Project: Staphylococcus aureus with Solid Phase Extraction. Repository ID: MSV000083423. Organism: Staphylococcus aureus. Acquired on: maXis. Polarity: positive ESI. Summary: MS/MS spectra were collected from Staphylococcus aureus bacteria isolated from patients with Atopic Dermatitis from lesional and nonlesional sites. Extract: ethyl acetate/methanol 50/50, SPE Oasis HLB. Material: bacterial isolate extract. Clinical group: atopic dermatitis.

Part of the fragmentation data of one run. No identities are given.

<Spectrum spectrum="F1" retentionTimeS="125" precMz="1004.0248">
<mzs>943.991 944.990 251.079 945.934 382.162 652.149 943.881 944.369 621.921 937.350 718.994 657.804 602.917 947.019 285.874 418.047 943.813 945.994</mzs>
<intensities>100 17 11 7 6 6 5 5 5 5 4 4 4 4 4 3 3 3</intensities>
</Spectrum>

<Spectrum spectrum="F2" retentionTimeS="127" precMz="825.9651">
<mzs>825.958 357.914 584.950 248.913 248.893 430.915 267.904 336.880 581.942 175.120 486.980 335.897 360.900 693.928 246.919 243.897 712.298 457.966</mzs>
<intensities>100 12 9 8 8 8 7 7 7 7 6 6 6 6 6 5 5 4</intensities>
</Spectrum>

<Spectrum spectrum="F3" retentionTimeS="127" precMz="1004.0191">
<mzs>943.989 318.106 430.144 269.167 720.149 351.159 602.966 945.008 533.050 578.939 351.245 584.192 718.631 698.061 725.018 946.006 943.818 832.437</mzs>
<intensities>100 15 14 14 14 13 12 12 12 12 11 11 9 9 9 9 8 7</intensities>
</Spectrum>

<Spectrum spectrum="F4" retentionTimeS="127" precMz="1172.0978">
<mzs>943.995 251.076 944.979 252.084 249.108 943.870 223.098 878.715 317.091 653.900 453.168 879.067 943.750 621.436 944.838 922.000 945.976 549.335</mzs>
<intensities>100 38 18 10 8 8 7 7 7 7 7 7 6 6 6 4 3 2</intensities>
</Spectrum>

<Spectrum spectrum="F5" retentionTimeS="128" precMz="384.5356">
<mzs>217.115 266.120 110.074 314.166 267.128 363.183 249.093 296.160 101.073 218.125 248.123 259.133 120.065 102.052 208.122 315.181 346.147 217.092</mzs>
<intensities>100 65 58 49 39 38 32 29 25 23 22 21 18 17 17 16 15 14</intensities>
</Spectrum>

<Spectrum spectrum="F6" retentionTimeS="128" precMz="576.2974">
<mzs>314.167 266.121 363.173 249.092 235.116 315.169 428.218 236.122 218.115 346.143 217.112 470.927 339.218 391.173 110.066 341.153 314.089 365.228</mzs>
<intensities>100 76 61 48 46 36 34 28 27 26 24 23 22 22 21 20 20 19</intensities>
</Spectrum>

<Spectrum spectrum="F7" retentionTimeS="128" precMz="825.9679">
<mzs>825.978 581.931 581.820 221.101 449.920 166.029 299.919 317.060 693.942 437.045 321.936 335.907 264.903 337.898 243.114 263.901 469.922 666.720</mzs>
<intensities>100 17 12 12 9 9 8 8 8 8 8 8 7 7 7 7 7 7</intensities>
</Spectrum>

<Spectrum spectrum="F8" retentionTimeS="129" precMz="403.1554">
<mzs>403.151 250.120 270.150 218.183 136.070 297.172 235.134 137.063 192.990 226.152 266.123 289.051 219.148 217.094 383.080 282.210 401.257 378.271</mzs>
<intensities>100 21 20 19 19 19 18 18 17 17 16 15 14 13 13 12 12 12</intensities>
</Spectrum>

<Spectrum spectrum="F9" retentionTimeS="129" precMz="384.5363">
<mzs>217.117 314.168 266.123 110.068 363.177 296.158 101.072 235.124 249.092 155.090 345.165 267.124 270.813 183.147 315.151 219.120 218.117 315.168</mzs>
<intensities>100 72 37 32 24 21 19 19 18 12 11 11 10 9 9 9 8 8</intensities>
</Spectrum>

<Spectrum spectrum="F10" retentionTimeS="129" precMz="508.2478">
<mzs>508.248 227.118 110.072 391.217 490.255 357.219 243.080 420.193 396.723 449.726 254.145 112.086 419.193 475.211 183.111 226.119 227.090 261.126</mzs>
<intensities>100 31 22 14 10 10 9 8 7 7 7 6 6 6 6 6 6 6</intensities>
</Spectrum>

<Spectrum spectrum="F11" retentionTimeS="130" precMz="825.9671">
<mzs>825.963 581.928 269.120 711.197 581.665 263.905 357.925 546.960 237.975 245.082 469.915 251.087 576.249 378.893 385.165 467.933 536.266 760.031</mzs>
<intensities>100 20 16 13 11 11 10 10 10 9 9 8 8 8 8 8 8 8</intensities>
</Spectrum>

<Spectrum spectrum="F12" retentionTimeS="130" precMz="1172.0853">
<mzs>943.994 251.081 945.006 825.197 251.040 205.076 253.074 252.086 271.077 943.820 249.049 892.083 697.132 622.276 852.154 491.144 562.931 711.171</mzs>
<intensities>100 84 16 9 7 7 5 5 5 5 4 4 4 4 4 4 4 4</intensities>
</Spectrum>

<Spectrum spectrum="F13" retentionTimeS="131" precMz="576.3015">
<mzs>314.173 266.122 217.118 576.300 235.115 363.178 315.168 391.167 248.115 345.164 335.179 294.113 573.311 236.119 227.097 191.078 316.182 207.118</mzs>
<intensities>100 74 63 60 55 39 24 18 17 17 15 15 13 13 12 12 11 11</intensities>
</Spectrum>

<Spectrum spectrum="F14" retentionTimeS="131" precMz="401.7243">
<mzs>244.127 299.209 181.103 316.977 177.075 399.234 169.128 341.067 197.125 115.077 396.266 183.109 281.192 245.025 236.163 272.999 307.108 207.081</mzs>
<intensities>100 75 42 40 39 35 35 32 31 29 29 27 26 25 23 23 21 17</intensities>
</Spectrum>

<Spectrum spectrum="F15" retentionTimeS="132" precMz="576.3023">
<mzs>314.168 217.117 235.118 266.123 183.145 574.319 363.180 328.143 315.170 429.188 500.231 245.099 110.070 303.155 218.122 239.127 405.720 560.227</mzs>
<intensities>100 40 34 30 11 11 10 10 10 8 8 8 7 7 7 7 7 7</intensities>
</Spectrum>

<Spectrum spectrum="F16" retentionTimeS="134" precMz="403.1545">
<mzs>403.157 187.100 401.253 259.142 293.025 258.142 343.206 241.137 299.205 277.081 377.246 268.147 285.187 244.117 337.952 253.188 339.217 381.209</mzs>
<intensities>100 29 25 20 18 18 18 17 14 13 13 12 11 10 10 9 8 8</intensities>
</Spectrum>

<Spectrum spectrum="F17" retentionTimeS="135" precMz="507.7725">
<mzs>314.165 346.154 345.158 209.090 316.177 155.078 217.119 312.126 217.080 363.173 315.164 347.137 258.047 373.189 220.107 235.123 315.129 198.122</mzs>
<intensities>100 37 26 26 25 24 24 24 23 23 19 19 19 19 18 17 17 16</intensities>
</Spectrum>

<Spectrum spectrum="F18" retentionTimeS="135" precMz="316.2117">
<mzs>316.210 102.090 123.113 246.120 272.146 310.237 273.067 115.041 173.125 211.139 245.124 187.103 305.066 229.068</mzs>
<intensities>100 21 17 8 7 7 6 6 6 6 5 5 5 4</intensities>
</Spectrum>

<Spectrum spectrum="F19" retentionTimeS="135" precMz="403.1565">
<mzs>403.152 120.080 229.115 368.195 136.074 171.089 208.107 273.136 359.198 102.078 133.059 343.041 271.040 347.187 401.250 361.226</mzs>
<intensities>100 19 19 14 14 13 13 13 13 12 11 11 10 10 10 9</intensities>
</Spectrum>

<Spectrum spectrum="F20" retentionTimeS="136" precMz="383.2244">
<mzs>217.116 314.163 266.119 296.167 215.138 110.071 207.120 229.156 235.123 249.089 363.173 155.082 252.138 381.151 197.128 315.170 247.086 183.130</mzs>
<intensities>100 76 60 56 51 49 44 43 32 28 27 26 23 23 21 21 21 20</intensities>
</Spectrum>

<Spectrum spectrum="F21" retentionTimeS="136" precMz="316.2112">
<mzs>102.088 102.059 273.949 169.183 181.127 291.032 240.135 300.192 213.086 295.048</mzs>
<intensities>100 68 53 48 47 46 43 37 23 16</intensities>
</Spectrum>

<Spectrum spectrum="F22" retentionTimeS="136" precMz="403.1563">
<mzs>157.100 143.969 383.175 401.197 272.083 340.891 265.060 383.028 162.065 318.939</mzs>
<intensities>100 61 61 56 48 39 24 24 17 16</intensities>
</Spectrum>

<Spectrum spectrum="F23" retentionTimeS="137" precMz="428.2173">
<mzs>314.171 217.118 269.104 266.122 397.164 235.118 252.075 101.067 363.176 166.056 251.100 296.161 391.172 213.116 188.988 267.138 250.091 196.085</mzs>
<intensities>100 100 57 35 26 25 23 21 21 19 17 17 15 14 12 12 11 11</intensities>
</Spectrum>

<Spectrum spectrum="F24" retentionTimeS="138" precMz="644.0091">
<mzs>217.117 641.813 314.175 314.152 644.013 315.168 270.103 235.125 204.081 269.108 398.171 468.229 167.113 348.198 207.119 591.345 266.117 120.063</mzs>
<intensities>100 40 37 35 35 29 28 26 25 21 21 21 21 20 20 19 18 17</intensities>
</Spectrum>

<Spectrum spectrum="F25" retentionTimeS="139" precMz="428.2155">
<mzs>314.169 269.101 217.114 397.156 166.066 379.154 324.665 363.202 253.161 276.102 251.096 331.153 383.111 283.128 183.143 299.145 364.136 198.118</mzs>
<intensities>100 80 51 50 34 26 25 22 21 21 20 20 20 20 19 19 18 18</intensities>
</Spectrum>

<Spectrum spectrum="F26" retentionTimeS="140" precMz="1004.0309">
<mzs>943.992 922.003 944.981 622.037 362.993 563.235 241.157 693.164 441.073 945.997 463.797 674.352 945.057 513.203 629.292 837.384 894.204 340.225</mzs>
<intensities>100 26 19 18 15 14 14 12 12 11 11 11 10 10 9 8 8 7</intensities>
</Spectrum>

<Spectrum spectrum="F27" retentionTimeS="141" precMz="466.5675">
<mzs>166.050 235.122 266.121 363.171 265.108 252.129 168.046 149.026 181.101 167.057 367.214 278.148 195.113 259.133 199.106 177.081 183.076 186.099</mzs>
<intensities>100 23 15 15 14 11 11 11 10 9 9 8 8 8 7 7 7 7</intensities>
</Spectrum>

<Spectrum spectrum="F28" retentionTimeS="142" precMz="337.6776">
<mzs>244.125 143.116 171.113 245.139 233.124 227.100 147.072 130.039 261.130 262.126 202.116 143.082 268.157 266.168 245.084 256.069</mzs>
<intensities>100 52 45 32 31 18 16 15 15 13 11 10 10 6 3 3</intensities>
</Spectrum>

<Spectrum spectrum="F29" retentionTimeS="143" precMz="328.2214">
<mzs>328.217 229.153 244.124 120.044 112.085 166.086 167.175 204.057 326.088 267.274 314.169 285.279 231.156 253.046 258.157 229.123</mzs>
<intensities>100 57 36 23 19 15 14 13 12 11 11 10 6 6 6 5</intensities>
</Spectrum>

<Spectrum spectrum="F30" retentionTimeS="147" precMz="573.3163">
<mzs>573.320 266.125 314.167 556.287 217.111 377.726 257.114 555.319 207.118 235.125 314.134 182.043 166.048 197.101 515.263 212.134 331.154 398.211</mzs>
<intensities>100 36 35 30 27 25 23 23 22 22 22 21 19 18 18 16 16 16</intensities>
</Spectrum>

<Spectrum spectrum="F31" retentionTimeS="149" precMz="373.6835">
<mzs>259.072 167.080 244.178 116.075 171.109 245.162 199.111 264.129 185.091 211.142 228.906 129.101 245.133 263.154 195.056 255.106 226.155 261.071</mzs>
<intensities>100 54 53 37 29 29 28 27 24 22 20 19 16 16 16 16 15 15</intensities>
</Spectrum>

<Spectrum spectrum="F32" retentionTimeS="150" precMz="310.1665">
<mzs>104.052 244.164 181.099 308.107 217.134 283.055 84.080 156.977 240.090 130.085 214.133 242.999 135.091 201.086 290.060 152.064 157.134 227.153</mzs>
<intensities>100 47 15 15 12 12 11 10 10 10 9 9 9 8 8 8 8 8</intensities>
</Spectrum>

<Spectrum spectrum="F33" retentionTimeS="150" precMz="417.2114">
<mzs>302.141 303.144 155.082 274.157 120.083 306.109 339.105 127.086 213.089 248.068 255.072 209.079 304.144 351.165 116.069 211.116 363.174 130.058</mzs>
<intensities>100 54 50 45 32 27 27 26 26 25 23 23 23 22 21 21 20 19</intensities>
</Spectrum>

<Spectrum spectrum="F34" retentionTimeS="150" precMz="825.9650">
<mzs>825.967 245.895 266.885 330.901 265.114 377.917 557.247 589.133 561.942 693.913 581.939 616.239 378.914 272.925 583.951 337.898 275.903 263.896</mzs>
<intensities>100 25 20 14 14 14 12 11 11 11 10 10 10 9 9 9 9 9</intensities>
</Spectrum>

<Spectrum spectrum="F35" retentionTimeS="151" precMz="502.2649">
<mzs>314.167 502.262 195.116 388.198 240.079 319.156 235.122 130.040 461.260 110.057 269.100 447.167 226.111 129.107 240.131 197.962 291.192 294.172</mzs>
<intensities>100 55 41 30 25 23 22 21 20 19 19 19 19 19 19 18 18 18</intensities>
</Spectrum>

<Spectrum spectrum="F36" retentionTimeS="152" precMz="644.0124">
<mzs>644.003 217.120 369.121 235.078 252.069 396.122 244.114 391.201 180.104 642.333 328.153 372.143 253.128 525.248 248.112 267.132 408.191 314.034</mzs>
<intensities>100 46 34 27 27 26 26 25 25 24 22 22 22 22 19 19 19 18</intensities>
</Spectrum>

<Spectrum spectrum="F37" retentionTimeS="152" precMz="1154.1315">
<mzs>943.984 945.003 944.059 946.007 461.162 788.265 863.254 618.912 274.087 693.343 231.168 331.066 235.128 664.321 944.894 512.267 916.001 492.298</mzs>
<intensities>100 40 13 7 6 5 5 5 5 5 5 5 4 4 4 4 3 3</intensities>
</Spectrum>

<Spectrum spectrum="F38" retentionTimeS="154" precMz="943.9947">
<mzs>943.988 214.103 836.910 197.119 369.212 187.071 509.229 659.988 688.348 284.122 559.055 308.817 565.952 461.186 488.303 183.990 408.153 533.252</mzs>
<intensities>100 14 12 12 11 11 11 10 10 9 9 9 9 9 9 8 8 8</intensities>
</Spectrum>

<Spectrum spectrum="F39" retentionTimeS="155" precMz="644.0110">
<mzs>472.240 226.118 644.015 642.340 355.168 307.170 143.119 473.244 263.107 268.160 227.124 321.088 243.111 431.164 640.256 451.171 577.943 353.074</mzs>
<intensities>100 56 40 40 26 21 19 19 19 17 16 16 15 14 14 13 12 11</intensities>
</Spectrum>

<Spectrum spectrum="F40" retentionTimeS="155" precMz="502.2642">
<mzs>502.269 387.208 240.124 369.188 370.180 359.204 432.240 116.068 177.101 98.058 116.046 125.067 474.204 426.209 263.137 209.075 364.176 220.090</mzs>
<intensities>100 56 45 41 36 33 32 31 30 28 27 27 25 24 23 21 21 21</intensities>
</Spectrum>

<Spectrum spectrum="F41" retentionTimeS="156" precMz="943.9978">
<mzs>943.997 418.120 321.057 435.100 631.193 461.217 391.086 140.066 245.129 211.150 444.274 395.222 562.032 186.119 200.957 334.071 442.142 359.069</mzs>
<intensities>100 10 9 9 9 9 8 8 8 8 8 7 7 7 7 7 7 6</intensities>
</Spectrum>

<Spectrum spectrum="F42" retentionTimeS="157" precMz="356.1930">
<mzs>356.195 129.085 230.109 282.098 267.100 271.137 331.127 213.180 313.205 190.998 173.127 253.134 353.955 285.076 354.183 266.186 101.067</mzs>
<intensities>100 11 9 7 7 7 7 6 6 6 5 5 5 4 4 4 3</intensities>
</Spectrum>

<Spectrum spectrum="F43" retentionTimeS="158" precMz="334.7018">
<mzs>308.194 147.075 86.094 331.120 130.047 101.070 183.149 248.123 84.044 313.106 124.075 170.035 211.145 209.121 102.051 212.141 230.094 299.208</mzs>
<intensities>100 86 70 62 61 51 38 35 33 33 30 28 23 23 21 21 20 18</intensities>
</Spectrum>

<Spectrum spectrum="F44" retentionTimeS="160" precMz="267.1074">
<mzs>267.109 228.041</mzs>
<intensities>100 5</intensities>
</Spectrum>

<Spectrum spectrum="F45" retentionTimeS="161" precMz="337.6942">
<mzs>185.166 205.117 169.069 244.127 98.088 245.125 244.170 334.177 230.115 213.157 247.087 257.086 257.241 299.001 249.157 285.118 101.071 235.128</mzs>
<intensities>100 83 68 68 61 42 40 40 39 38 38 37 37 37 34 32 29 27</intensities>
</Spectrum>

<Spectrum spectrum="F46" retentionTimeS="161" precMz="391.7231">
<mzs>200.139 228.134 248.120 147.075 130.049 266.183 308.205 293.128 170.044 183.152 147.047 141.104 213.102 164.079 340.192 360.183 155.111 231.093</mzs>
<intensities>100 100 82 38 29 26 24 20 20 19 17 15 14 14 14 13 13 13</intensities>
</Spectrum>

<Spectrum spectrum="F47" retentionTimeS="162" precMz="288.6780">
<mzs>116.068 223.153 110.066 178.134 251.161 239.144 262.118 86.094 117.064 252.153 226.115</mzs>
<intensities>100 59 55 42 32 18 18 17 17 9 8</intensities>
</Spectrum>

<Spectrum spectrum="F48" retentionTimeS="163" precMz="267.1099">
<mzs>267.108 227.234 237.100</mzs>
<intensities>100 10 9</intensities>
</Spectrum>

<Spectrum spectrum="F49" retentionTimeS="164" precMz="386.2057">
<mzs>386.209 243.148 289.157 290.113 231.097 317.052 96.080 290.193 272.133 211.142 129.067 201.161 287.078 232.124 289.132 290.163 347.093 326.169</mzs>
<intensities>100 50 34 20 18 18 17 17 17 14 14 14 14 14 13 13 13 12</intensities>
</Spectrum>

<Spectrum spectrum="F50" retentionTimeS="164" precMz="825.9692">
<mzs>825.963 247.001 243.848 469.929 507.229 378.950 309.154 314.159 267.106 387.080 466.111 684.987 693.951 492.108 417.188 813.446 164.958 423.065</mzs>
<intensities>100 14 11 11 10 9 9 9 9 9 9 9 9 9 8 8 8 8</intensities>
</Spectrum>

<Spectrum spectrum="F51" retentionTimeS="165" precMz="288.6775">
<mzs>116.070 251.150 110.070 223.151 252.151 117.074 251.097 206.127 178.135 224.159 211.142 86.081 138.070 222.160 87.102</mzs>
<intensities>100 57 31 13 10 7 6 5 4 4 4 3 2 2 2</intensities>
</Spectrum>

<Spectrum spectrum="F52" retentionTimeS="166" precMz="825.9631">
<mzs>825.964 246.923 581.922 380.179 614.208 675.953 576.368 391.230 422.208 719.389 176.989 241.941 451.127 220.959 254.155 607.167 543.973 387.897</mzs>
<intensities>100 22 21 19 17 17 16 16 15 15 14 14 14 13 13 13 12 12</intensities>
</Spectrum>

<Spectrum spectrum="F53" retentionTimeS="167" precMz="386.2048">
<mzs>386.206 243.148 289.155 140.066 339.197 272.146 96.079 287.111 212.139 252.126 106.050 203.100 292.096 159.109 212.109 116.070 263.121 159.006</mzs>
<intensities>100 37 24 14 14 13 13 12 12 12 12 11 11 11 11 10 10 9</intensities>
</Spectrum>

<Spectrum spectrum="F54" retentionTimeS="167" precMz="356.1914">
<mzs>356.191 271.140 149.058 295.177 211.140 116.069 201.118 229.106 183.104 218.152 345.215 354.172 350.122 287.066 331.135 140.064 273.109 271.696</mzs>
<intensities>100 17 15 13 11 10 10 10 10 9 8 8 6 6 5 4 3 3</intensities>
</Spectrum>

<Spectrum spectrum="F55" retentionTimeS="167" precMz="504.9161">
<mzs>150.057 249.127 104.050 268.162 364.173 363.175 503.264 395.228 270.106 267.116 346.163 120.052 110.069 152.055 104.035 133.026 322.168 315.167</mzs>
<intensities>100 73 56 47 43 37 36 35 34 32 32 31 30 30 29 28 28 27</intensities>
</Spectrum>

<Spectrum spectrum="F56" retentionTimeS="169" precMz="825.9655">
<mzs>825.971 247.899 263.913 583.328 570.944 568.245 582.203 245.886 133.973 333.075 554.267 349.079 221.067 405.087 580.734 435.132 240.129 404.658</mzs>
<intensities>100 20 20 18 18 18 17 16 14 14 14 13 13 13 13 12 12 12</intensities>
</Spectrum>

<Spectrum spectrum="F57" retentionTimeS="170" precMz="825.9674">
<mzs>825.957 335.025 337.020 581.934 336.024 245.893 511.290 239.115 252.938 467.920 337.893 300.053 142.932 638.247 195.075 235.045 270.156 283.079</mzs>
<intensities>100 44 31 20 17 15 15 14 14 14 14 13 13 13 13 13 12 12</intensities>
</Spectrum>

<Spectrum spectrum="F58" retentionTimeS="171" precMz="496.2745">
<mzs>379.202 266.118 351.208 496.268 183.150 267.116 249.122 478.266 183.081 203.071 263.100 357.239 195.152 183.128 351.129 245.130 229.147 268.119</mzs>
<intensities>100 85 67 67 59 42 35 31 26 24 24 24 24 22 21 20 18 18</intensities>
</Spectrum>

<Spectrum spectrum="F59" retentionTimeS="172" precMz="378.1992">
<mzs>229.153 212.104 175.072 173.126 184.107 203.065 169.129 98.070 137.086 355.193 257.107 316.150 230.156 293.139 131.053 267.115 196.068 211.146</mzs>
<intensities>100 88 40 38 30 27 22 21 20 20 20 18 18 18 17 16 16 15</intensities>
</Spectrum>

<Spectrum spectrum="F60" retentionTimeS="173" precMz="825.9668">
<mzs>825.969 245.878 789.994 469.936 335.900 357.900 205.120 735.281 823.016 581.930 599.319 822.000 276.937 296.171 419.116 274.947 165.104 328.955</mzs>
<intensities>100 32 26 25 21 19 19 18 16 16 15 15 15 14 14 14 13 13</intensities>
</Spectrum>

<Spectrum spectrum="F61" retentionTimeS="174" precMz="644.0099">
<mzs>644.015 155.080 425.217 343.192 217.146 157.131 340.132 540.015 183.148 199.106 246.153 302.155 207.968 359.246 367.097 211.154 641.350 465.074</mzs>
<intensities>100 34 33 23 23 22 22 21 19 19 19 19 18 17 16 16 16 15</intensities>
</Spectrum>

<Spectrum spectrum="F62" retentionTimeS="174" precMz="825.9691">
<mzs>825.978 693.926 245.895 261.908 250.883 447.264 822.389 231.055 263.897 266.132 481.214 471.976 296.090 579.952 380.155 408.650 621.224 693.968</mzs>
<intensities>100 24 20 17 14 12 11 11 11 11 11 10 10 10 10 10 10 10</intensities>
</Spectrum>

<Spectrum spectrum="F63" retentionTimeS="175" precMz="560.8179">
<mzs>248.125 555.316 147.079 454.246 538.302 458.259 183.142 340.157 168.086 243.183 147.041 191.043 215.133 308.194 453.248 171.054 185.090 476.274</mzs>
<intensities>100 73 35 32 20 20 19 19 18 18 16 16 16 16 16 15 15 15</intensities>
</Spectrum>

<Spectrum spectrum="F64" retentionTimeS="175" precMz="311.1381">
<mzs>311.134 136.075 120.079 280.091 193.022 151.081 249.151 238.124 231.056</mzs>
<intensities>100 48 42 15 12 11 11 9 8</intensities>
</Spectrum>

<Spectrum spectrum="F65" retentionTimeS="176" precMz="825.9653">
<mzs>825.972 263.905 266.878 531.847 449.914 581.938 270.886 823.428 110.069 416.778 226.117 378.879 274.932 279.986 338.929 198.125 513.104 501.951</mzs>
<intensities>100 13 11 8 8 7 7 7 7 7 6 6 6 6 6 6 6 6</intensities>
</Spectrum>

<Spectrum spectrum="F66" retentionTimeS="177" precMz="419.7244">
<mzs>230.113 365.214 183.151 217.131 231.115 399.200 245.127 213.085 337.220 252.132 116.068 120.079 314.179 240.171 211.142 120.057 246.124 231.082</mzs>
<intensities>100 17 12 11 9 7 7 7 6 6 5 5 4 4 3 3 3 3</intensities>
</Spectrum>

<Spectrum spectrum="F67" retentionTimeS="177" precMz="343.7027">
<mzs>229.155 197.102 214.128 112.088 169.106 230.156 157.109 183.147 215.130 186.134 110.075 155.079 120.076 277.122 294.126 311.181 158.113 273.125</mzs>
<intensities>100 15 13 12 11 11 9 6 6 5 5 5 5 5 4 4 4 4</intensities>
</Spectrum>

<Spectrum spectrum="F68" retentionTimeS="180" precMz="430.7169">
<mzs>217.135 216.122 359.206 245.128 230.115 430.722 231.119 218.134 245.089 350.151 273.132 246.127 159.066 172.066 292.120 343.196 366.212 206.134</mzs>
<intensities>100 75 51 50 25 24 21 20 18 14 14 14 12 11 11 11 11 10</intensities>
</Spectrum>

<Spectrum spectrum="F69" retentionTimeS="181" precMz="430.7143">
<mzs>245.126 359.210 217.134 360.205 216.103 231.117 266.109 218.129 267.096 142.116 357.147 252.129 201.125 216.123 338.181 147.073 147.107 263.107</mzs>
<intensities>100 42 40 22 21 20 19 18 18 17 17 16 15 12 12 11 11 10</intensities>
</Spectrum>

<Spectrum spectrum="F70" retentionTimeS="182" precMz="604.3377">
<mzs>555.310 248.125 556.315 340.160 226.118 453.250 147.075 557.317 249.126 341.162 425.239 130.046 458.262 409.245 357.184 231.094 540.280 537.308</mzs>
<intensities>100 30 29 18 12 11 10 8 7 7 7 6 6 5 4 4 4 4</intensities>
</Spectrum>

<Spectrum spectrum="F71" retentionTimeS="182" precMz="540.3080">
<mzs>215.137 200.138 228.134 216.142 183.113 308.191 316.189 309.194 537.306 538.302 325.182 183.144 200.104 317.184 312.194 365.217 217.144 230.112</mzs>
<intensities>100 64 30 11 10 9 9 7 7 6 5 5 5 5 5 4 4 4</intensities>
</Spectrum>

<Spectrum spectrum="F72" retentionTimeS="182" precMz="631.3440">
<mzs>631.345 183.147 330.187 173.123 211.144 226.121 342.181 290.107 330.231 492.224 484.295 237.066 312.195 545.749 359.208 399.208 569.279 167.088</mzs>
<intensities>100 75 72 51 37 34 31 28 27 25 24 23 22 22 21 21 21 21</intensities>
</Spectrum>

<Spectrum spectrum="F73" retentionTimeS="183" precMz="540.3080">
<mzs>215.138 200.139 228.132 316.185 308.196 216.135 183.115 409.238 183.144 201.136 184.152 325.184 440.246 229.138 230.112 184.111 326.195 169.132</mzs>
<intensities>100 51 35 18 12 12 10 10 9 6 6 5 4 4 4 4 3 3</intensities>
</Spectrum>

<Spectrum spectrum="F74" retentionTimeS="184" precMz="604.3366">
<mzs>555.313 226.117 340.162 248.124 556.310 173.128 425.253 243.111 167.123 540.267 458.265 453.213 522.270 183.146 557.355 147.077 231.093 557.315</mzs>
<intensities>100 29 28 27 18 13 13 11 11 10 10 9 8 8 8 8 8 8</intensities>
</Spectrum>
